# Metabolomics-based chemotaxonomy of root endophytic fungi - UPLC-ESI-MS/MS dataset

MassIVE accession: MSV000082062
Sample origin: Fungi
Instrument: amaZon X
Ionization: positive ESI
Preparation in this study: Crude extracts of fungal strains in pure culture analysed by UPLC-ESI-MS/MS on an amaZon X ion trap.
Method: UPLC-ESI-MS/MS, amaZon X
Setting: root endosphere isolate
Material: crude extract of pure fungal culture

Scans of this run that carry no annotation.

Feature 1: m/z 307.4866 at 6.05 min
[117.089, 17]
[131.078, 22]
[145.084, 17]
[159.134, 57]
[161.112, 16]
[169.137, 11]
[171.156, 12]
[175.152, 14]
[177.130, 14]
[185.114, 25]
[187.091, 13]
[201.067, 32]
[207.095, 13]
[219.130, 51]
[225.113, 21]
[227.206, 22]
[243.124, 38]
[245.183, 23]
[261.140, 100]
[263.128, 18]
[271.072, 22]
[289.105, 62]

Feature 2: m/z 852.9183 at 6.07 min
[380.258, 5]
[398.288, 18]
[399.343, 6]
[522.154, 5]
[560.366, 3]
[704.397, 7]
[705.483, 7]
[706.391, 100]
[707.416, 45]
[708.380, 11]
[762.126, 2]
[776.314, 3]
[814.287, 2]
[832.130, 3]
[833.227, 5]
[834.237, 3]
[850.459, 17]
[850.682, 2]

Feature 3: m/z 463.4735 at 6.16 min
[251.070, 5]
[283.145, 4]
[285.156, 2]
[301.151, 15]
[302.133, 3]
[327.146, 5]
[329.174, 4]
[345.133, 100]
[346.139, 17]
[347.131, 14]
[401.181, 8]
[402.180, 3]
[407.241, 2]
[419.172, 6]
[425.266, 4]
[426.274, 3]
[443.231, 6]
[444.283, 4]
[445.230, 6]
[446.188, 3]

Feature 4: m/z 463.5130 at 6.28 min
[251.112, 2]
[252.003, 2]
[283.132, 3]
[291.086, 2]
[301.170, 18]
[302.156, 7]
[303.137, 2]
[327.125, 6]
[328.137, 3]
[329.136, 5]
[345.152, 55]
[346.134, 13]
[347.128, 100]
[401.199, 6]
[403.149, 4]
[419.202, 3]
[445.217, 11]
[447.211, 4]

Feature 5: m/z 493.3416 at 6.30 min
[305.082, 9]
[325.046, 13]
[337.038, 11]
[359.105, 12]
[361.117, 10]
[375.095, 100]
[376.199, 17]
[377.139, 14]
[394.037, 10]
[412.096, 10]
[414.145, 8]
[439.182, 8]
[449.116, 9]
[450.106, 12]
[457.173, 15]
[462.155, 12]
[463.138, 16]
[472.052, 9]
[474.152, 35]
[475.206, 44]
[476.134, 30]
[477.168, 24]

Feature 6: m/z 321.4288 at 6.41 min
[107.083, 3]
[123.134, 4]
[135.088, 2]
[167.093, 13]
[189.137, 3]
[237.094, 3]
[257.139, 10]
[259.172, 3]
[261.038, 4]
[275.129, 100]
[276.097, 18]
[285.122, 2]
[303.112, 12]

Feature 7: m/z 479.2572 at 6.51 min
[315.132, 4]
[317.150, 4]
[343.148, 6]
[344.141, 5]
[345.179, 7]
[359.158, 6]
[361.128, 100]
[362.081, 16]
[363.152, 10]
[405.267, 4]
[417.118, 5]
[419.310, 4]
[423.258, 5]
[435.175, 4]
[441.231, 5]
[449.202, 5]
[451.058, 4]
[459.226, 25]
[460.126, 8]
[461.306, 11]
[462.276, 6]
[463.283, 4]

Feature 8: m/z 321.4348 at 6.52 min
[135.086, 8]
[151.011, 5]
[163.054, 4]
[167.045, 9]
[177.038, 5]
[191.064, 5]
[203.007, 7]
[223.087, 4]
[241.102, 6]
[257.144, 13]
[259.147, 4]
[274.207, 11]
[275.129, 100]
[276.162, 8]
[277.168, 7]
[284.161, 5]
[285.107, 6]
[290.047, 7]
[302.157, 16]
[302.680, 4]
[303.130, 27]
[304.124, 5]

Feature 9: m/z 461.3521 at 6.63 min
[343.131, 100]
[344.114, 19]
[345.150, 13]
[417.181, 3]
[443.343, 2]

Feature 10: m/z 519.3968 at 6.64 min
[343.108, 100]
[344.108, 22]
[345.142, 7]
[415.117, 5]
[459.163, 39]
[460.142, 8]
[461.192, 5]
[501.206, 3]

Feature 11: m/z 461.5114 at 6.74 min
[325.197, 2]
[343.133, 100]
[344.138, 24]
[345.128, 79]
[347.154, 2]
[417.181, 4]
[425.064, 3]
[443.222, 4]

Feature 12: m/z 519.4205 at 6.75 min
[325.110, 2]
[343.119, 100]
[344.102, 14]
[345.134, 3]
[359.122, 2]
[361.186, 4]
[415.167, 5]
[455.135, 2]
[457.097, 11]
[459.152, 31]
[460.109, 6]
[461.154, 3]
[483.044, 2]
[500.118, 3]
[501.243, 5]
[503.067, 2]
